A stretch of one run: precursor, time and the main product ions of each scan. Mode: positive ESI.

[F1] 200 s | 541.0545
92.0493(5)
108.0448(13)
156.0112(67)
157.0139(4)
271.0310(100)
272.0346(9)
273.0273(9)

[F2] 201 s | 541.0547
92.0493(5)
108.0442(10)
116.0270(3)
156.0108(68)
157.0132(5)
271.0308(100)
272.0327(11)
273.0264(5)

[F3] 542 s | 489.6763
268.0965(23)
269.0996(5)
305.0798(14)
314.0860(14)
319.0960(36)
320.0992(3)
324.0529(2)
328.1020(32)
329.1055(3)
333.1115(54)
334.1137(5)
342.1172(42)
343.1206(4)
370.0956(4)
388.1081(2)
489.6764(100)

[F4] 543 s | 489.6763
240.0674(1)
268.0963(25)
269.0994(4)
305.0800(18)
314.0860(16)
319.0957(49)
320.0981(4)
324.0545(1)
328.1012(35)
329.1043(4)
333.1115(68)
334.1141(5)
342.0636(2)
342.1170(46)
343.1195(4)
370.0953(6)
388.1073(2)
489.6766(100)

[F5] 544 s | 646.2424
268.0957(8)
269.0994(2)
314.1378(8)
315.1400(2)
333.1111(29)
334.1141(3)
336.1195(100)
337.1229(11)
342.1171(18)
343.1194(2)
489.6763(35)
490.1779(19)
490.6796(7)
491.1812(2)
491.6779(1)

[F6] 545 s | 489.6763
240.0691(3)
268.0962(34)
269.0997(6)
305.0805(26)
306.0838(3)
314.0859(17)
319.0959(71)
320.0984(5)
324.0538(3)
328.1015(43)
329.1036(3)
333.1117(100)
334.1151(9)
342.1172(59)
343.1203(4)
370.0961(6)
388.1070(3)
489.6765(93)

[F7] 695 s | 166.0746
125.9915(100)

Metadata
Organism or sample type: Burkholderia
Acquired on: impact
Run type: standard
Medium: LB
Data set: Burkholderia trimethoprim LB
Repository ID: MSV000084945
